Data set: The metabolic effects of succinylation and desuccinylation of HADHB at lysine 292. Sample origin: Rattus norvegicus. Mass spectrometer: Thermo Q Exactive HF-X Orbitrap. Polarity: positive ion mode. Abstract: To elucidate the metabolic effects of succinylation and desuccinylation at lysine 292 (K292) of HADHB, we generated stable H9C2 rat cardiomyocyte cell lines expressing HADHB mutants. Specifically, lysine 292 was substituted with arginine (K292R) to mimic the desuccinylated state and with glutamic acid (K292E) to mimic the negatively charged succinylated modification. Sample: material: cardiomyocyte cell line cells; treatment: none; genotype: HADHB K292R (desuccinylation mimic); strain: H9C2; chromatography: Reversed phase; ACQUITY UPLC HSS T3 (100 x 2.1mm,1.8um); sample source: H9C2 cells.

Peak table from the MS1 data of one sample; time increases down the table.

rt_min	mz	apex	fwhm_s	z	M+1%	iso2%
2.29	98.014	7.6e5	24	-	-	-
2.29	106.066	7.5e5	23	-	-	-
2.30	618.811	3.1e6	4	-	-	-
2.30	112.076	2.4e6	10	-	-	-
2.30	536.165	1.6e6	31	-	-	-
2.30	121.028	1.3e6	27	-	-	-
2.30	163.141	9.8e5	7	-	-	-
2.30	85.065	9.4e5	16	-	-	-
2.30	131.053	7.9e5	29	-	-	-
2.30	251.047	7.8e5	27	-	-	-
2.31	91.055	7.5e6	9	-	-	-
2.31	564.294	4.8e6	5	2	57	-
2.31	137.015	3.0e6	5	-	-	-
2.31	369.204	2.6e6	3	-	-	-
2.31	331.196	2.1e6	6	-	-	-
2.31	545.330	2.0e6	4	-	-	-
2.31	222.029	1.7e6	4	-	-	-
2.31	132.066	1.5e6	44	-	-	-
2.31	359.266	1.3e6	4	-	-	-
2.31	561.534	1.2e6	4	-	-	-
2.31	182.081	1.1e6	19	-	-	-
2.31	98.988	7.7e5	5	-	-	-
2.33	320.167	8.1e6	4	2	36	-
2.33	256.176	7.1e6	6	-	-	-
2.33	141.010	5.3e6	5	-	-	-
2.33	272.178	3.2e6	5	-	-	-
2.33	244.012	2.6e6	5	-	-	-
2.33	241.074	2.5e6	4	-	-	-
2.33	277.105	2.2e6	6	-	-	-
2.33	494.944	2.0e6	3	-	-	-
2.33	143.007	1.7e6	4	-	-	-
2.33	413.985	1.7e6	4	-	-	-
2.33	184.083	1.1e6	11	-	-	-
2.33	139.012	1.0e6	7	-	-	-
2.33	121.101	9.4e5	30	-	-	-
2.33	155.039	9.4e5	6	-	-	-
2.33	260.161	9.4e5	6	-	-	-
2.33	103.055	9.3e5	9	-	-	-
2.33	214.089	9.1e5	4	-	-	-
2.33	115.039	8.9e5	33	-	-	-
2.33	134.045	7.4e5	32	-	-	-
2.34	678.604	2.0e6	6	-	-	-
2.34	414.238	1.8e6	4	-	-	-
2.34	124.059	1.2e6	11	-	-	-
2.34	76.065	9.5e5	4	-	-	-
2.35	84.081	9.2e6	6	1	10	-
2.35	513.938	4.4e6	4	3	103	-
2.35	293.183	3.2e6	4	2	41	-
2.35	676.333	3.0e6	6	-	-	-
2.35	676.590	2.2e6	4	-	-	-
2.35	590.507	1.9e6	10	-	-	-
2.35	353.200	1.3e6	5	-	-	-
2.35	988.409	1.3e6	4	-	-	-
2.35	281.113	1.1e6	8	-	-	-
2.35	171.101	9.8e5	31	-	-	-
2.36	284.649	6.8e6	4	2	24	-
2.36	261.144	6.6e6	7	-	-	-
2.36	494.713	2.8e6	5	2	58	-
2.36	381.526	2.4e6	4	3	48	-
2.36	497.275	2.2e6	6	2	66	-
2.36	271.157	2.1e6	5	-	-	-
2.36	651.322	1.9e6	4	-	-	-
2.36	428.745	1.6e6	3	-	-	-
2.36	492.259	1.5e6	11	-	-	-
2.36	350.697	1.4e6	3	-	-	-
2.36	362.941	1.4e6	4	-	-	-
2.36	156.077	1.0e6	17	-	-	-
2.36	492.428	9.8e5	4	-	-	-
2.36	435.246	9.0e5	4	-	-	-
2.36	219.175	7.7e5	25	-	-	-
2.38	350.211	3.2e6	5	-	-	-
2.38	266.841	1.6e6	4	3	74	-
2.38	274.175	1.5e6	10	-	-	-
2.38	244.155	9.9e5	4	-	-	-
2.38	100.040	9.4e5	34	-	-	-
2.38	101.097	7.7e5	5	-	-	-
2.39	244.657	3.0e6	5	-	-	-
2.39	423.729	1.8e6	3	-	-	-
2.39	333.547	1.4e6	3	-	-	-
2.39	730.167	1.1e6	5	-	-	-
2.39	191.008	8.9e5	16	-	-	-
2.39	268.998	8.6e5	28	-	-	-
2.39	235.652	8.1e5	4	-	-	-
2.39	138.055	7.9e5	24	-	-	-
2.40	219.080	7.9e6	5	1	7	-
2.40	175.034	5.4e6	17	-	-	-
2.40	901.394	4.4e6	4	1	39	-
2.40	478.159	1.1e6	5	-	-	-
2.40	537.166	7.3e5	23	-	-	-
2.41	571.303	4.0e6	5	2	64	-
2.41	221.129	3.2e6	5	-	-	-
2.41	260.152	3.0e6	4	2	38	-
2.41	442.146	2.7e6	6	-	-	-
2.41	241.173	2.2e6	4	-	-	-
2.41	451.200	1.8e6	4	2	46	-
2.41	395.208	1.7e6	4	2	50	-
2.41	307.698	1.5e6	11	-	-	-
2.41	197.128	1.2e6	9	-	-	-
2.41	393.721	9.5e5	4	-	-	-
2.41	508.207	8.8e5	5	-	-	-
2.43	221.577	3.0e6	7	2	28	-
2.43	295.094	2.7e6	7	-	-	-
2.43	327.148	1.7e6	5	-	-	-
2.43	310.177	1.1e6	10	-	-	-
2.43	275.160	1.0e6	10	-	-	-
2.43	307.585	7.7e5	15	-	-	-
2.44	288.164	8.3e6	5	2	30	-
2.44	267.134	1.1e6	4	-	-	-
2.44	231.121	9.7e5	4	-	-	-
2.44	313.722	8.3e5	10	-	-	-
2.44	379.542	7.4e5	9	-	-	-
2.45	336.699	5.0e6	5	2	27	-
2.45	370.232	2.8e6	6	3	59	-
2.45	217.155	1.9e6	7	-	-	-
2.45	272.179	1.4e6	4	-	-	-
2.45	498.760	9.1e5	4	-	-	-
2.45	602.819	8.8e5	4	2	61	-
2.45	192.068	8.1e5	6	-	-	-
2.45	187.065	7.8e5	25	-	-	-
2.45	682.357	7.4e5	9	-	-	-
2.46	291.146	2.9e6	5	2	30	-
2.46	248.095	1.3e6	5	-	-	-
2.46	498.271	1.2e6	4	-	-	-
2.46	367.197	9.3e5	5	-	-	-
2.46	209.483	8.5e5	9	-	-	-
2.48	84.081	8.8e6	6	-	-	-
2.48	365.209	7.8e6	5	2	39	-
2.48	337.689	2.8e6	5	2	51	-
2.48	323.683	2.6e6	5	2	33	-
2.48	255.090	2.6e6	9	2	30	-
2.48	295.171	2.5e6	4	-	-	-
2.48	368.865	1.6e6	5	3	96	-
2.48	485.261	1.2e6	4	-	-	-
2.48	484.860	1.0e6	4	-	-	-
2.48	338.218	9.3e5	4	-	-	-
2.48	312.684	9.2e5	6	-	-	-
2.48	613.762	8.8e5	5	-	-	-
2.48	337.946	8.5e5	4	-	-	-
2.48	375.018	8.4e5	20	-	-	-
2.48	597.908	7.9e5	15	-	-	-
2.49	143.107	2.6e6	23	-	-	-
2.49	237.123	2.0e6	5	-	-	-
2.49	299.700	1.8e6	5	-	-	-
2.49	354.460	1.4e6	12	-	-	-
2.49	495.222	1.2e6	6	-	-	-
2.49	659.336	1.0e6	3	-	-	-
2.49	862.925	1.0e6	3	-	-	-
2.49	217.047	7.9e5	20	-	-	-
2.49	511.290	7.8e5	3	-	-	-
2.49	256.147	7.7e5	4	-	-	-
2.50	407.228	3.0e6	5	-	-	-
2.50	309.925	1.4e6	10	-	-	-
2.50	471.942	1.1e6	8	3	108	-
2.51	314.705	3.8e6	6	2	38	-
2.51	295.130	1.5e6	7	-	-	-
2.53	411.227	2.3e6	6	3	85	-
2.53	348.070	1.0e6	26	-	-	-
2.53	375.218	9.8e5	11	-	-	-
2.53	277.499	9.8e5	8	-	-	-
2.53	201.110	9.7e5	16	-	-	-
2.53	338.692	8.9e5	7	-	-	-
2.53	279.685	8.4e5	5	-	-	-
2.53	390.224	8.1e5	5	-	-	-
2.53	217.180	8.0e5	13	-	-	-
2.54	330.841	2.3e6	5	-	-	-
2.54	354.210	1.4e6	16	-	-	-
2.54	260.486	1.2e6	5	-	-	-
2.54	518.609	1.1e6	5	3	108	-
2.54	286.423	9.5e5	8	-	-	-
2.54	374.536	9.1e5	4	-	-	-
2.54	786.168	7.8e5	5	-	-	-
2.55	372.220	2.4e6	5	2	38	-
2.55	491.252	1.5e6	5	-	-	-
2.55	311.834	1.1e6	5	-	-	-
2.55	458.242	8.5e5	5	-	-	-
2.55	474.933	7.8e5	5	-	-	-
2.55	390.170	7.6e5	4	-	-	-
2.56	121.065	1.1e6	35	-	-	-
2.56	356.703	9.1e5	8	-	-	-
2.56	112.896	8.5e5	23	-	-	-
2.56	368.095	7.5e5	3	-	-	-
2.58	283.175	8.9e6	5	1	15	-
2.58	373.964	3.8e6	4	2	32	-
2.58	374.219	3.1e6	5	-	-	-
2.58	362.223	2.2e6	5	3	72	-
2.58	267.043	2.0e6	9	-	-	-
2.58	510.450	1.5e6	7	-	-	-
2.58	237.130	1.5e6	5	-	-	-
2.58	504.287	1.4e6	8	-	-	-
2.58	424.893	1.2e6	5	-	-	-
2.58	201.148	1.2e6	8	-	-	-
2.58	358.204	1.1e6	5	-	-	-
2.58	265.155	7.5e5	4	-	-	-
2.59	80.050	8.4e6	31	-	-	-
2.59	120.081	7.4e6	7	1	10	-
2.59	356.452	1.7e6	7	-	-	-
2.59	487.765	1.7e6	5	-	-	-
2.59	513.788	1.6e6	5	2	62	-
2.59	321.131	1.6e6	5	-	-	-
2.59	504.283	1.4e6	5	-	-	-
2.59	478.268	1.3e6	5	-	-	-
2.59	498.283	1.2e6	3	-	-	-
2.59	377.211	1.0e6	4	-	-	-
2.59	103.055	8.5e5	14	-	-	-
2.59	226.097	8.0e5	18	-	-	-
2.60	510.249	2.0e6	5	-	-	-
2.60	510.052	1.6e6	6	-	-	-
2.60	609.307	1.4e6	7	-	-	-
2.60	405.948	1.3e6	5	2	57	-
2.60	428.748	9.8e5	6	-	-	-
2.60	83.086	8.2e5	23	-	-	-
2.61	436.145	1.2e6	10	-	-	-
2.61	406.196	1.0e6	9	-	-	-
2.61	204.069	8.5e5	4	-	-	-
2.61	259.129	7.6e5	4	-	-	-
2.63	409.230	4.8e6	5	3	63	-
2.63	402.736	2.5e6	4	2	66	-
2.63	410.481	2.0e6	5	-	-	-
2.63	281.842	2.0e6	5	3	47	-
2.63	410.732	1.8e6	4	-	-	-
2.63	89.080	9.1e5	25	-	-	-
2.63	612.182	9.0e5	17	-	-	-
2.63	431.227	8.7e5	12	-	-	-
2.63	302.145	8.6e5	27	-	-	-
2.63	82.066	7.8e5	24	-	-	-
2.63	540.928	7.7e5	5	-	-	-
2.64	84.081	8.9e6	191	-	-	-
2.64	268.826	3.9e6	5	3	48	-
2.64	579.298	3.6e6	8	1	38	-
2.64	573.279	3.1e6	5	2	66	-
2.64	546.975	1.4e6	4	-	-	-
2.64	137.059	1.3e6	16	-	-	-
2.64	218.985	1.3e6	96	-	-	-
2.64	411.981	1.3e6	4	-	-	-
2.64	547.944	1.1e6	4	3	141	-
2.64	130.123	1.1e6	4	-	-	-
2.65	297.083	6.6e6	6	-	-	-
2.65	361.213	4.7e6	6	3	67	-
2.65	231.639	2.7e6	5	2	37	-
2.65	181.084	2.6e6	7	-	-	-
2.65	318.201	1.6e6	6	-	-	-
2.65	284.830	1.3e6	4	-	-	-
2.65	412.231	1.0e6	4	-	-	-
2.65	119.036	8.2e5	4	-	-	-
2.65	288.124	8.0e5	4	-	-	-
2.65	111.541	7.8e5	11	-	-	-
2.66	141.091	3.5e6	12	-	-	-
2.66	261.641	3.4e6	6	2	30	-
2.66	448.257	3.0e6	5	-	-	-
2.66	153.139	2.2e6	6	-	-	-
2.66	568.324	2.1e6	6	2	42	-
2.66	346.197	2.0e6	8	1	35	-
2.66	760.390	1.3e6	6	3	142	-
2.66	390.882	1.2e6	4	-	-	-
2.66	375.218	1.0e6	14	-	-	-
2.66	153.993	7.6e5	21	-	-	-
2.68	343.216	1.8e6	6	-	-	-
2.68	279.495	1.2e6	4	-	-	-
2.68	302.208	7.4e5	13	-	-	-
2.69	508.294	1.4e6	5	3	90	-
2.69	83.064	1.3e6	4	-	-	-
2.69	464.250	1.0e6	4	-	-	-
2.70	89.507	8.2e6	255	-	-	-
2.70	469.991	5.1e6	5	-	-	-
2.70	469.742	4.9e6	5	2	68	-
2.70	333.669	3.8e6	7	2	40	-
2.70	376.194	3.7e6	6	-	-	-
2.70	375.995	3.5e6	4	-	-	-
2.70	279.185	3.3e6	6	-	-	-
2.70	221.123	3.0e6	4	-	-	-
2.70	376.394	2.4e6	4	-	-	-
2.70	148.106	1.3e6	4	-	-	-
2.70	625.986	1.0e6	4	3	121	-
2.70	314.933	9.5e5	5	-	-	-
2.70	371.870	8.9e5	3	-	-	-
2.70	99.014	7.6e5	11	-	-	-
2.70	158.081	7.3e5	22	-	-	-
2.70	88.510	7.3e5	19	-	-	-
2.71	623.192	1.8e6	11	-	-	-
2.71	329.219	1.4e6	5	-	-	-
2.71	227.144	1.2e6	4	-	-	-
2.71	351.167	1.0e6	5	-	-	-
2.71	155.993	7.7e5	18	-	-	-
2.73	773.334	2.8e6	7	1	44	-
2.73	623.566	2.0e6	4	-	-	-
2.73	712.218	1.4e6	13	-	-	-
2.73	712.359	1.3e6	11	-	-	-
2.73	220.118	1.1e6	15	-	-	-
2.73	83.067	8.3e5	6	-	-	-
2.74	666.841	2.8e6	5	2	97	-
2.74	623.442	2.5e6	19	-	-	-
2.74	712.073	1.8e6	10	-	-	-
2.74	456.844	1.7e6	5	-	-	-
2.74	284.816	1.7e6	5	-	-	-
2.74	127.087	1.6e6	8	-	-	-
2.74	568.338	1.2e6	6	-	-	-
2.74	457.045	1.1e6	7	-	-	-
2.74	476.855	1.1e6	4	-	-	-
2.74	263.140	9.6e5	16	-	-	-
2.74	295.173	9.5e5	4	-	-	-
2.74	260.818	8.6e5	5	-	-	-
2.74	569.007	7.5e5	4	-	-	-
2.75	426.505	9.2e6	7	2	37	-
2.75	426.755	7.5e6	8	-	-	-
2.75	327.176	3.5e6	5	2	43	-
2.75	667.091	3.3e6	5	-	-	-
2.75	342.007	2.8e6	8	-	-	-
2.75	478.744	2.4e6	5	3	131	-
2.75	456.645	2.1e6	3	-	-	-
2.75	993.501	1.4e6	14	-	-	-
2.75	477.056	1.3e6	6	-	-	-
2.75	575.094	1.2e6	4	-	-	-
2.75	439.240	1.2e6	5	3	62	-
2.75	486.294	1.1e6	8	-	-	-
2.75	437.243	1.1e6	5	-	-	-
2.75	407.735	9.3e5	7	2	73	-
2.75	95.044	8.7e5	23	-	-	-
2.75	236.957	8.2e5	71	-	-	-
2.76	129.102	7.7e6	8	-	-	-
2.76	574.695	3.7e6	5	-	-	-
2.76	574.495	3.4e6	4	-	-	-
2.76	478.913	2.7e6	5	3	66	-
2.76	574.292	2.6e6	6	-	-	-
2.76	574.895	2.2e6	5	-	-	-
2.76	387.982	1.9e6	10	-	-	-
2.76	390.194	1.6e6	6	-	-	-
2.76	517.021	1.4e6	5	-	-	-
2.76	380.703	1.3e6	4	-	-	-
2.76	499.269	1.2e6	5	-	-	-
2.76	111.519	8.3e5	14	-	-	-
2.78	341.807	8.0e6	9	-	-	-
2.78	552.175	6.7e6	8	-	-	-
2.78	265.511	2.3e6	8	-	-	-
2.78	568.672	2.0e6	10	-	-	-
2.78	427.258	1.5e6	9	-	-	-
2.78	369.189	1.4e6	5	-	-	-
2.78	156.102	1.3e6	16	-	-	-
2.78	641.827	1.2e6	6	-	-	-
2.78	619.821	1.2e6	7	-	-	-
2.78	614.317	9.8e5	8	-	-	-
2.78	619.945	9.1e5	5	-	-	-
2.79	827.752	6.1e6	8	-	-	-
2.79	828.761	5.6e6	11	-	-	-
2.79	710.796	3.2e6	12	-	-	-
2.79	612.439	2.3e6	8	-	-	-
2.79	307.143	2.3e6	5	3	65	-
2.79	612.311	2.0e6	5	-	-	-
2.79	612.190	2.0e6	20	-	-	-
2.79	614.064	1.7e6	11	-	-	-
2.79	550.283	1.6e6	8	-	-	-
2.79	213.983	1.5e6	142	-	-	-
2.79	705.933	1.4e6	7	-	-	-
2.79	78.912	1.4e6	11	-	-	-
2.79	617.566	1.3e6	6	-	-	-
2.79	641.573	1.3e6	4	-	-	-
2.79	616.193	1.2e6	6	-	-	-
2.79	993.903	1.2e6	5	-	-	-
2.79	155.357	1.1e6	9	-	-	-
2.79	641.451	1.1e6	8	-	-	-
2.79	703.792	1.0e6	9	-	-	-
2.79	155.388	9.0e5	6	-	-	-
2.79	78.928	8.9e5	8	-	-	-
2.79	520.140	8.8e5	5	-	-	-
2.80	349.183	4.6e6	6	-	-	-
2.80	694.930	4.3e6	9	-	-	-
2.80	275.142	4.1e6	6	-	-	-
2.80	619.192	4.1e6	8	-	-	-
2.80	615.814	2.9e6	5	-	-	-
2.80	78.896	2.2e6	9	-	-	-
2.80	78.880	2.1e6	9	-	-	-
2.80	695.363	2.0e6	7	-	-	-
2.80	689.356	1.7e6	6	-	-	-
2.80	617.946	1.6e6	5	-	-	-
2.80	550.395	1.5e6	9	-	-	-
2.80	415.485	1.2e6	5	-	-	-
2.80	155.326	1.2e6	12	-	-	-
2.80	701.503	1.2e6	9	-	-	-
2.80	78.883	1.1e6	8	-	-	-
2.80	206.992	9.6e5	108	-	-	-
2.80	155.295	8.5e5	8	-	-	-
2.81	327.201	6.4e6	6	1	17	-
2.81	320.723	5.8e6	5	2	37	-
2.81	512.963	2.6e6	5	3	102	-
2.81	290.486	1.8e6	6	-	-	-
2.81	699.643	1.6e6	8	-	-	-
2.81	388.975	1.2e6	5	-	-	-
2.81	96.045	1.1e6	47	-	-	-
2.81	222.112	7.3e5	30	-	-	-
2.83	552.731	7.5e6	8	-	-	-
2.83	552.843	6.0e6	8	-	-	-
2.83	619.564	3.4e6	8	-	-	-
2.83	619.441	3.3e6	10	-	-	-
2.83	615.569	2.5e6	5	-	-	-
2.83	707.929	1.8e6	4	-	-	-
2.83	703.647	1.8e6	5	-	-	-
2.83	613.819	1.6e6	7	-	-	-
2.83	78.864	1.6e6	10	-	-	-
2.83	993.297	1.6e6	12	-	-	-
2.83	365.157	1.4e6	6	-	-	-
2.83	313.380	1.4e6	4	-	-	-
